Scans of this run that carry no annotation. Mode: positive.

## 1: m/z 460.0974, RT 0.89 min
n	Mass	I(rel)
1	129.0180	4
2	139.0021	7
3	157.0135	5
4	157.0491	15
5	175.0601	8
6	185.0443	12
7	203.0546	10
8	221.0653	18
9	243.0473	100
10	244.0508	5

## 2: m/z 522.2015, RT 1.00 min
n	Mass	I(rel)
1	127.0379	7
2	145.0493	24
3	163.0587	8
4	185.0423	5
5	243.0487	15
6	303.1044	100
7	304.1111	11
8	365.1042	6

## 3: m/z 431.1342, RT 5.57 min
n	Mass	I(rel)
1	276.1587	6
2	355.0765	3
3	373.0989	4
4	383.0776	7
5	386.0657	3
6	401.0875	100
7	402.0921	19
8	403.0915	4
9	416.1065	9
10	431.1346	27

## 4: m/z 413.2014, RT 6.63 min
n	Mass	I(rel)
1	124.0875	29
2	204.0435	24
3	212.1443	33
4	226.1587	19
5	227.1659	19
6	242.1536	100
7	243.1262	39
8	258.1484	59
9	319.1231	45
10	413.2016	39

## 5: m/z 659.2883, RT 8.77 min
n	Mass	I(rel)
1	365.1063	24
2	366.1048	3
3	582.2426	3
4	583.2433	4
5	659.2862	100

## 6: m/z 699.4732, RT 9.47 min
n	Mass	I(rel)
1	365.1073	17
2	447.2907	7
3	505.3295	7
4	601.5267	5
5	699.4781	100

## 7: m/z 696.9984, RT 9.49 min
n	Mass	I(rel)
1	331.2085	100
2	365.1090	100
3	389.2428	60
4	447.2907	79
5	597.4780	65
6	601.5209	89

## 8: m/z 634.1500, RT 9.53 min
n	Mass	I(rel)
1	223.0616	13
2	225.0575	17
3	299.0578	8
4	355.0692	10
5	356.0695	10
6	357.0664	30
7	358.0680	24
8	359.0696	13
9	365.1070	29
10	634.1494	100

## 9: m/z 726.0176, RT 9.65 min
n	Mass	I(rel)
1	117.0931	18
2	175.1315	20
3	365.1060	100
4	389.2526	37
5	447.2947	35
6	505.3428	27
7	564.3723	18

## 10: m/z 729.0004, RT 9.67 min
n	Mass	I(rel)
1	186.1250	4
2	203.0510	4
3	365.1078	15
4	389.2502	7
5	447.2903	8
6	505.3257	6
7	563.3749	6
8	728.9998	100

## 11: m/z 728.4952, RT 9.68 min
n	Mass	I(rel)
1	186.1244	4
2	331.2055	3
3	365.1012	11
4	389.2513	8
5	447.2919	5
6	505.3372	3
7	506.3292	4
8	563.3873	3
9	679.4625	5
10	728.4979	100

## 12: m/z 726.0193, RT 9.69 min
n	Mass	I(rel)
1	117.0912	21
2	186.1247	18
3	365.1078	100
4	389.2537	20
5	447.2917	53
6	505.3374	22
7	563.3819	38
8	621.4282	17

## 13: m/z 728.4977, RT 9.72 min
n	Mass	I(rel)
1	365.1041	21
2	366.1094	4
3	393.3023	4
4	447.2966	7
5	505.3283	4
6	563.3704	6
7	605.5492	4
8	621.4209	7
9	728.5005	100

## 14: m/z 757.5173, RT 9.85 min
n	Mass	I(rel)
1	184.0730	7
2	186.1245	3
3	365.1055	14
4	389.2541	5
5	447.2925	7
6	505.3315	6
7	563.3769	5
8	621.4173	7
9	679.4582	5
10	757.5193	100

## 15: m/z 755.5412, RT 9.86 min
n	Mass	I(rel)
1	117.0915	78
2	175.1334	79
3	184.0750	86
4	365.1041	100
5	389.2508	68
6	447.2963	89
7	505.3342	69
8	563.3781	91
9	564.3875	46
10	679.4511	60

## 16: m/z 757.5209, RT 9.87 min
n	Mass	I(rel)
1	117.0910	5
2	184.0730	6
3	365.1037	5
4	389.2505	5
5	447.2905	6
6	563.3768	5
7	564.3826	4
8	621.4166	5
9	679.4586	5
10	757.5180	100

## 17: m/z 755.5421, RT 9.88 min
n	Mass	I(rel)
1	157.1035	63
2	184.0731	57
3	186.1226	47
4	365.1036	83
5	389.2536	69
6	447.2861	100
7	505.3336	77
8	563.3802	58
9	621.4244	66
10	679.4650	52

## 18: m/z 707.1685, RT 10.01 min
n	Mass	I(rel)
1	223.0627	10
2	285.0141	11
3	299.0612	10
4	301.0609	10
5	355.0721	9
6	356.0678	13
7	357.0658	24
8	361.0268	10
9	365.1060	47
10	707.1660	100

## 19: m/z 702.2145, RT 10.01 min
n	Mass	I(rel)
1	223.0632	46
2	285.0103	22
3	299.0620	46
4	355.0703	100
5	356.0714	35
6	357.0685	20
7	359.0305	39
8	365.1049	38
9	371.0995	27
10	429.0912	24

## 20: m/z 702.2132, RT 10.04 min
n	Mass	I(rel)
1	223.0639	49
2	225.0452	20
3	281.0521	19
4	285.0077	20
5	299.0625	48
6	355.0700	100
7	356.0702	40
8	359.0276	36
9	360.0304	19
10	365.1064	75

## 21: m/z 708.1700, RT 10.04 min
n	Mass	I(rel)
1	203.0552	14
2	225.0622	7
3	301.0592	7
4	357.0639	11
5	358.0664	8
6	360.0243	8
7	365.1048	100
8	366.1046	15
9	705.4611	7
10	708.1685	76

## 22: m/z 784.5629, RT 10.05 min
n	Mass	I(rel)
1	99.0822	24
2	117.0910	25
3	184.0741	100
4	365.1025	49
5	389.2532	41
6	447.2935	49
7	505.3321	55
8	563.3734	28
9	621.4197	42
10	679.4645	26

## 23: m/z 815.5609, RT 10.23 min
n	Mass	I(rel)
1	184.0744	9
2	186.1254	5
3	365.1058	5
4	447.2907	6
5	505.3344	5
6	563.3763	7
7	621.4123	4
8	679.4635	4
9	737.5044	3
10	815.5599	100

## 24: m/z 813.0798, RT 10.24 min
n	Mass	I(rel)
1	117.0896	67
2	157.1222	76
3	184.0732	100
4	447.2940	88
5	505.3336	98
6	506.3404	69
7	563.3727	86
8	621.4227	84
9	679.4620	71
10	737.5017	84

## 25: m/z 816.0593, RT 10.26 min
n	Mass	I(rel)
1	184.0727	4
2	186.1242	3
3	365.1064	4
4	389.2491	4
5	447.2939	6
6	505.3355	4
7	563.3721	4
8	621.4196	4
9	679.4622	4
10	816.0627	100

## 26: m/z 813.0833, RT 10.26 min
n	Mass	I(rel)
1	175.1333	78
2	184.0728	59
3	365.1053	66
4	389.2506	88
5	447.2941	82
6	505.3370	100
7	563.3765	80
8	621.4211	60
9	679.4637	63
10	737.4958	55

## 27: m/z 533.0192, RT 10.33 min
n	Mass	I(rel)
1	185.0410	6
2	203.0527	25
3	365.1057	100
4	366.1059	13
5	531.3809	4

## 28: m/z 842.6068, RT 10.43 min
n	Mass	I(rel)
1	117.0908	43
2	175.1315	75
3	365.1053	84
4	389.2557	63
5	447.2954	70
6	505.3370	76
7	563.3808	100
8	621.4286	52
9	679.4635	78
10	737.5099	72

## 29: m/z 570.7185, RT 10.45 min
n	Mass	I(rel)
1	203.0518	6
2	389.2556	7
3	447.2853	5
4	505.3384	5
5	563.3747	6
6	570.7151	100

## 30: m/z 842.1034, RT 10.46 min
n	Mass	I(rel)
1	157.1023	67
2	175.1318	78
3	186.1248	60
4	365.1025	75
5	447.2905	93
6	505.3351	100
7	563.3752	77
8	621.4162	96
9	679.4547	78
10	737.5062	62

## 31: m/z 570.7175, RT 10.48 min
n	Mass	I(rel)
1	184.8905	5
2	365.1097	4
3	447.2934	4
4	563.3788	6
5	570.7159	100

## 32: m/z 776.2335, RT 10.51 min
n	Mass	I(rel)
1	223.0647	44
2	285.0093	30
3	299.0609	39
4	355.0710	100
5	356.0710	39
6	357.0681	22
7	359.0289	36
8	365.1065	19
9	371.1014	43
10	429.0888	25

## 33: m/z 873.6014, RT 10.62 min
n	Mass	I(rel)
1	117.0905	4
2	365.1049	13
3	366.1074	4
4	389.2495	5
5	447.2944	4
6	505.3312	4
7	563.3740	4
8	621.4235	4
9	795.5414	5
10	873.5980	100

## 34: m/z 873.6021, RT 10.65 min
n	Mass	I(rel)
1	175.1328	4
2	365.1059	7
3	389.2522	4
4	447.2902	4
5	505.3347	4
6	563.3751	6
7	621.4216	4
8	679.4644	4
9	737.5028	4
10	873.6021	100

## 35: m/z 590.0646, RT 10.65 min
n	Mass	I(rel)
1	203.0550	5
2	365.1073	20
3	380.2459	3
4	389.2437	3
5	409.2708	4
6	438.2816	5
7	447.2995	3
8	496.3375	3
9	505.3368	3
10	590.0646	100

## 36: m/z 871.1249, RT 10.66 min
n	Mass	I(rel)
1	186.1252	40
2	365.1057	100
3	389.2514	38
4	447.2906	48
5	505.3349	45
6	563.3746	43
7	621.4186	45
8	679.4651	32
9	737.5043	37
10	795.5458	28

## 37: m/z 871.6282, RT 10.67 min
n	Mass	I(rel)
1	117.0919	31
2	186.1228	54
3	365.1046	100
4	447.2903	48
5	505.3325	54
6	563.3765	40
7	621.4172	55
8	679.4581	67
9	737.5041	58
10	795.5468	42

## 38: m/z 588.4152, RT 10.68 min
n	Mass	I(rel)
1	203.0522	18
2	331.2122	21
3	365.1062	100
4	389.2492	35
5	438.2862	19
6	447.2991	33
7	505.3357	18
8	558.0226	58
9	563.3862	22
10	586.0441	32

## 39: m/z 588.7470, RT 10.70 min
n	Mass	I(rel)
1	203.0548	17
2	365.1060	100
3	366.1080	27
4	389.2549	19
5	447.2957	29
6	467.8115	15
7	505.3336	19
8	558.0140	49
9	563.3619	19
10	586.0409	19

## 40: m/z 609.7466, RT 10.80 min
n	Mass	I(rel)
1	203.0572	9
2	365.1069	6
3	380.2469	5
4	409.2557	5
5	447.3006	6
6	496.3224	5
7	496.8378	6
8	505.3310	6
9	609.7482	100

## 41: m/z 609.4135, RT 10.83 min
n	Mass	I(rel)
1	371.2420	4
2	380.2470	4
3	389.2516	4
4	409.2645	6
5	438.2951	4
6	447.2918	6
7	467.3117	4
8	505.3396	5
9	563.3714	4
10	609.4127	100

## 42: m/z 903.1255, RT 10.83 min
n	Mass	I(rel)
1	365.1045	3
2	389.2530	4
3	447.2933	5
4	505.3295	3
5	563.3762	4
6	621.4157	3
7	679.4593	6
8	737.5023	5
9	853.5856	3
10	903.1246	100

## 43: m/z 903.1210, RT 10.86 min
n	Mass	I(rel)
1	389.2507	3
2	447.2931	3
3	505.3362	6
4	563.3752	3
5	621.4181	3
6	679.4590	6
7	737.5070	3
8	738.5038	3
9	795.5455	4
10	903.1254	100

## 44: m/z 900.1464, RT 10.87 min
n	Mass	I(rel)
1	117.0918	71
2	186.1231	48
3	389.2471	58
4	447.2935	89
5	505.3345	61
6	563.3777	93
7	621.4178	77
8	679.4581	93
9	737.5007	100
10	853.5823	53

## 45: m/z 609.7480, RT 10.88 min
n	Mass	I(rel)
1	365.1061	2
2	389.2511	2
3	438.2881	4
4	447.2921	6
5	467.3134	3
6	505.3297	4
7	525.3485	2
8	563.3786	4
9	564.3748	2
10	609.7464	100

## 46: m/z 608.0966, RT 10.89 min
n	Mass	I(rel)
1	117.0904	36
2	365.0998	41
3	371.2378	34
4	389.2529	64
5	438.2831	40
6	447.2927	100
7	467.3137	40
8	496.3309	48
9	505.3340	99
10	563.3740	63

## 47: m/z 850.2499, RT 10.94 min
n	Mass	I(rel)
1	223.0631	22
2	285.0105	18
3	299.0623	39
4	355.0698	100
5	356.0708	34
6	357.0683	20
7	359.0270	35
8	371.1021	33
9	429.0886	27
10	430.0875	13

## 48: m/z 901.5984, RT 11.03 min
n	Mass	I(rel)
1	365.1093	5
2	475.2826	5
3	591.3729	6
4	649.4200	6
5	707.4539	7
6	897.7499	6
7	898.7500	6
8	899.1252	5
9	899.7480	4
10	901.5949	100

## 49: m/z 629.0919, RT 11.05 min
n	Mass	I(rel)
1	365.1048	4
2	380.2482	3
3	389.2545	3
4	409.2669	3
5	438.2903	5
6	447.2950	5
7	505.3349	3
8	563.3755	3
9	621.4152	4
10	629.0933	100

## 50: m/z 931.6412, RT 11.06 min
n	Mass	I(rel)
1	365.1049	5
2	389.2505	3
3	447.2939	5
4	505.3341	4
5	563.3775	5
6	621.4182	4
7	679.4603	6
8	737.5002	6
9	853.5870	4
10	931.6436	100

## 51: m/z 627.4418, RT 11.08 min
n	Mass	I(rel)
1	380.2499	30
2	389.2482	64
3	409.2631	45
4	438.2852	47
5	447.2910	100
6	467.3104	37
7	505.3338	66
8	563.3821	52
9	621.4210	42
10	624.0353	73

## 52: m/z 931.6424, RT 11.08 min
n	Mass	I(rel)
1	389.2533	4
2	447.2935	3
3	505.3352	4
4	563.3749	4
5	621.4164	8
6	679.4631	5
7	737.5040	5
8	795.5460	4
9	929.1669	4
10	931.6433	100

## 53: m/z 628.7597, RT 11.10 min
n	Mass	I(rel)
1	117.0913	3
2	389.2504	5
3	409.2684	3
4	438.2907	4
5	447.2901	5
6	467.3074	3
7	505.3355	4
8	563.3793	3
9	621.4184	3
10	628.7599	100

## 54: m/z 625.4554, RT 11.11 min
n	Mass	I(rel)
1	393.9722	4
2	447.2899	4
3	475.9917	3
4	477.9886	5
5	540.0050	13
6	541.0075	3
7	558.0175	4
8	621.4143	3
9	622.0281	100
10	623.0314	26

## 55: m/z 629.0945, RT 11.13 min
n	Mass	I(rel)
1	365.1028	3
2	380.2474	3
3	389.2535	4
4	409.2675	4
5	438.2890	3
6	447.2907	5
7	467.3089	3
8	505.3321	4
9	621.4207	4
10	629.0945	100

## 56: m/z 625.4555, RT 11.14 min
n	Mass	I(rel)
1	331.9518	2
2	393.9711	4
3	409.2676	3
4	455.9871	3
5	475.9954	3
6	477.9880	6
7	540.0060	13
8	558.0160	5
9	622.0292	100
10	623.0322	22

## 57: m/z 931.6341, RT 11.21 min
n	Mass	I(rel)
1	157.1024	3
2	365.1013	5
3	417.2506	5
4	475.2883	3
5	533.3276	4
6	621.4141	3
7	707.4590	5
8	737.4908	3
9	877.7232	4
10	931.6332	100

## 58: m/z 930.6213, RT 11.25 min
n	Mass	I(rel)
1	87.0430	5
2	115.0758	4
3	365.1035	9
4	475.2912	7
5	533.3286	5
6	591.3701	5
7	649.4060	4
8	765.4895	6
9	823.5428	5
10	930.6191	100

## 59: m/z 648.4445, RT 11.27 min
n	Mass	I(rel)
1	342.2174	3
2	365.1041	9
3	409.2651	3
4	447.2903	5
5	467.8130	3
6	496.3297	5
7	505.3359	3
8	563.3737	4
9	621.4117	3
10	648.4411	100

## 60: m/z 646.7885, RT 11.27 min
n	Mass	I(rel)
1	117.0900	92
2	351.2261	56
3	365.1046	77
4	380.2487	74
5	389.2470	82
6	438.2905	73
7	447.2920	100
8	505.3321	68
9	525.3523	67
10	621.4088	83

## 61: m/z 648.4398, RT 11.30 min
n	Mass	I(rel)
1	365.1045	4
2	389.2532	5
3	409.2665	4
4	438.2892	4
5	447.2905	5
6	467.3130	2
7	505.3354	5
8	563.3751	5
9	621.4211	6
10	648.4415	100

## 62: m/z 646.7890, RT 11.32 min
n	Mass	I(rel)
1	365.1071	49
2	380.2435	49
3	389.2511	77
4	409.2698	85
5	438.2874	60
6	447.2944	100
7	467.3064	65
8	505.3307	68
9	563.3699	56
10	621.4233	88

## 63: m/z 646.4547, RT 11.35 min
n	Mass	I(rel)
1	380.2438	56
2	389.2525	100
3	409.2641	76
4	438.2889	93
5	447.2918	72
6	467.3113	81
7	496.3296	54
8	505.3326	91
9	563.3758	91
10	621.4232	74

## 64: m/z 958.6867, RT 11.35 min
n	Mass	I(rel)
1	99.0796	49
2	117.0921	62
3	175.1338	51
4	447.2896	47
5	563.3734	63
6	621.4185	61
7	649.4151	55
8	679.4620	64
9	737.5007	77
10	903.7407	100

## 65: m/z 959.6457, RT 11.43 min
n	Mass	I(rel)
1	115.0765	7
2	365.1053	6
3	447.2949	6
4	563.3754	5
5	649.4175	6
6	737.5064	7
7	903.7352	21
8	904.7374	16
9	957.6678	6
10	959.6387	100

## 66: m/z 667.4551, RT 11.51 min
n	Mass	I(rel)
1	351.2230	3
2	365.1046	4
3	380.2482	3
4	389.2531	4
5	438.2859	4
6	447.2904	3
7	496.3282	5
8	505.3403	3
9	563.4000	3
10	667.4526	100

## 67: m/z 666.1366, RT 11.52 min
n	Mass	I(rel)
1	389.2495	73
2	409.2659	84
3	438.2904	93
4	447.2955	82
5	467.8139	64
6	496.8329	80
7	505.3299	100
8	563.3727	78
9	621.4163	87
10	663.4733	80

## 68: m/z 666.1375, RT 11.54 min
n	Mass	I(rel)
1	117.0908	67
2	365.1077	83
3	380.2429	82
4	409.2568	72
5	438.2938	77
6	447.2891	100
7	467.8134	56
8	505.3338	78
9	563.3813	60
10	621.4141	63

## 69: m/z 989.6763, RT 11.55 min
n	Mass	I(rel)
1	117.0917	6
2	186.1249	5
3	359.2064	4
4	365.1026	5
5	563.3739	5
6	737.4975	4
7	795.5392	5
8	903.7357	4
9	987.1953	7
10	989.6773	100

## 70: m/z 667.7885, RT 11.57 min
n	Mass	I(rel)
1	157.1031	2
2	365.1039	3
3	380.2434	3
4	389.2548	3
5	438.2836	2
6	447.2922	3
7	467.3073	4
8	496.3257	3
9	505.3336	3
10	667.7885	100

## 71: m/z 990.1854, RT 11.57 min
n	Mass	I(rel)
1	157.1250	4
2	186.1250	4
3	621.4229	4
4	649.4105	3
5	679.4592	4
6	795.5444	3
7	903.7357	3
8	904.7449	4
9	988.6595	79
10	990.1837	100

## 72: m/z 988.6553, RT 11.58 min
n	Mass	I(rel)
1	117.0913	11
2	157.1230	6
3	621.4172	6
4	649.4173	7
5	737.5037	9
6	765.4941	7
7	795.5518	7
8	823.5419	6
9	986.1909	7
10	988.6617	100

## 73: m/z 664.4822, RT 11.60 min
n	Mass	I(rel)
1	380.2455	59
2	389.2500	66
3	409.2674	68
4	438.2925	67
5	447.2940	100
6	467.3103	80
7	496.3284	65
8	505.3327	88
9	563.3733	70
10	621.4171	65

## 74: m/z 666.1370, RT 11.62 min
n	Mass	I(rel)
1	157.1033	67
2	313.1989	56
3	365.1033	60
4	380.2426	56
5	389.2493	91
6	447.2935	100
7	467.3077	53
8	496.3271	82
9	505.3340	71
10	621.4139	54

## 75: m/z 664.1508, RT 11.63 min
n	Mass	I(rel)
1	380.2461	88
2	389.2451	92
3	409.2661	100
4	409.7703	69
5	438.2886	69
6	438.7869	73
7	447.2942	87
8	467.3083	71
9	505.3339	70
10	563.3807	71

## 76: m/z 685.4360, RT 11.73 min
n	Mass	I(rel)
1	685.4363	100

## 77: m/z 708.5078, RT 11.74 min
n	Mass	I(rel)
1	495.2665	76
2	496.2667	23
3	551.3312	88
4	552.3314	35
5	553.3301	10
6	607.3907	100
7	608.3925	47
8	609.3975	10
9	663.4545	75
10	664.4528	41

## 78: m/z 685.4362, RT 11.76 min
n	Mass	I(rel)
1	685.4359	100

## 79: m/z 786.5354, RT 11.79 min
n	Mass	I(rel)
1	123.0926	13
2	124.0873	100
3	125.0854	16
4	127.0856	4
5	128.1077	6
6	365.1051	3
7	607.3912	4
8	608.3906	3
9	663.4550	4
10	783.1998	4

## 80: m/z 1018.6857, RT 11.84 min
n	Mass	I(rel)
1	99.0822	7
2	117.0912	3
3	157.1222	3
4	359.2058	4
5	591.3755	5
6	707.4516	4
7	795.5392	5
8	881.5850	6
9	1016.7131	4
10	1018.6981	100

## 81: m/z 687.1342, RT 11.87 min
n	Mass	I(rel)
1	186.1229	3
2	409.2681	4
3	438.2838	3
4	447.2921	3
5	467.3036	3
6	554.3643	2
7	621.4206	4
8	679.4680	3
9	685.4354	99
10	687.1342	100

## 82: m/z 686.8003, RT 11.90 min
n	Mass	I(rel)
1	380.2482	4
2	389.2527	3
3	409.2648	4
4	438.2871	3
5	447.2934	3
6	496.3307	3
7	505.3249	3
8	563.3765	3
9	679.4600	4
10	686.7997	100

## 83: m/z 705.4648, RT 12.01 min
n	Mass	I(rel)
1	365.1100	6
2	475.2837	7
3	481.3032	7
4	568.3715	6
5	591.3652	6
6	607.3941	6
7	641.5162	13
8	687.1307	9
9	690.4689	9
10	705.4648	100

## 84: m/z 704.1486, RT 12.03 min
n	Mass	I(rel)
1	158.9653	65
2	226.9536	57
3	365.1046	100
4	452.2808	98
5	475.2747	52
6	510.8363	52
7	533.3337	67
8	641.5137	60
9	690.1298	54
10	690.4683	52

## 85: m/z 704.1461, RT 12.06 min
n	Mass	I(rel)
1	226.9505	54
2	365.1012	100
3	389.2518	47
4	423.7614	53
5	475.2847	61
6	510.3310	54
7	591.3765	46
8	649.4215	61
9	690.4637	80
10	690.8033	71

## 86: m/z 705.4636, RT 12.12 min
n	Mass	I(rel)
1	186.1245	11
2	365.1055	25
3	409.2670	17
4	438.2945	11
5	447.2945	11
6	496.3293	12
7	525.8547	14
8	641.5122	13
9	679.4576	18
10	705.4636	100

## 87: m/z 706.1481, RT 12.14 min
n	Mass	I(rel)
1	380.7488	3
2	409.2651	3
3	438.2912	7
4	447.2934	4
5	496.3259	6
6	525.3513	4
7	525.8503	3
8	607.3889	3
9	679.4619	3
10	706.1486	100

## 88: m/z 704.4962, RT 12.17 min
n	Mass	I(rel)
1	175.1311	64
2	365.1058	97
3	380.2477	63
4	409.2696	100
5	409.7602	69
6	438.2731	58
7	467.3096	96
8	496.8311	79
9	505.3395	59
10	583.3960	82

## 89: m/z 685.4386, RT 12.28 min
n	Mass	I(rel)
1	158.9636	5
2	365.1072	5
3	683.4402	8
4	685.4361	100

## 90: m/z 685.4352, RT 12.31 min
n	Mass	I(rel)
1	683.6534	5
2	685.4370	100

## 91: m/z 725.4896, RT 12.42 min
n	Mass	I(rel)
1	380.2526	7
2	389.2557	6
3	409.2645	6
4	539.3447	6
5	685.4363	60
6	686.4420	32
7	687.4424	12
8	709.8134	7
9	710.1555	6
10	725.4938	100

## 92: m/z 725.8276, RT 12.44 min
n	Mass	I(rel)
1	135.0067	3
2	158.9621	6
3	365.1036	9
4	380.2455	4
5	409.2645	9
6	496.3322	4
7	563.3735	8
8	685.4328	54
9	686.4391	25
10	725.8282	100

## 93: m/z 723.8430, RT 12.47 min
n	Mass	I(rel)
1	365.1074	18
2	380.2456	11
3	423.2546	15
4	447.2874	10
5	554.3763	10
6	679.4525	10
7	685.3637	10
8	685.4319	100
9	686.4401	33
10	721.5012	15

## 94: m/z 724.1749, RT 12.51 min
n	Mass	I(rel)
1	351.2280	9
2	365.1031	14
3	409.2683	13
4	409.7645	8
5	438.2897	12
6	525.3503	13
7	525.8449	7
8	554.8627	7
9	685.4352	100
10	686.4364	35

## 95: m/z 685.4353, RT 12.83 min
n	Mass	I(rel)
1	226.9522	6
2	365.1048	6
3	683.4356	6
4	685.4375	100

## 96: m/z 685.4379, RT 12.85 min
n	Mass	I(rel)
1	90.9767	6
2	365.1107	6
3	683.4440	8
4	683.5250	6
5	685.4370	100

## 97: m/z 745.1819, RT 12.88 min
n	Mass	I(rel)
1	380.2479	4
2	409.2737	4
3	496.3307	6
4	745.1763	100

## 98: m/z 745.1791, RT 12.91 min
n	Mass	I(rel)
1	158.9652	4
2	226.9466	3
3	365.0997	3
4	400.2567	4
5	438.2910	4
6	496.3335	7
7	745.1761	100

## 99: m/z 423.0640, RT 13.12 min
n	Mass	I(rel)
1	90.9761	5
2	158.9647	5
3	185.0398	26
4	203.0517	53
5	204.0553	5
6	365.1053	100
7	366.1075	19
8	367.1146	5
9	421.2009	6

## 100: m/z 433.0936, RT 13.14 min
n	Mass	I(rel)
1	90.9768	12
2	104.9931	3
3	158.9650	12
4	184.8899	6
5	185.0415	14
6	203.0514	44
7	226.9521	8
8	267.0431	15
9	365.1062	100
10	366.1093	14

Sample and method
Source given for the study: food metagenome
MS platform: maXis
Material: Hard_candy
Food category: food_source_plant
Method: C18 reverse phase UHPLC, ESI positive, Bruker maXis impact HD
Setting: solid material, frozen
Extract: ethanol-water (19:1)
Study: GFOP - Food - Beverage - Data set 1
Keywords: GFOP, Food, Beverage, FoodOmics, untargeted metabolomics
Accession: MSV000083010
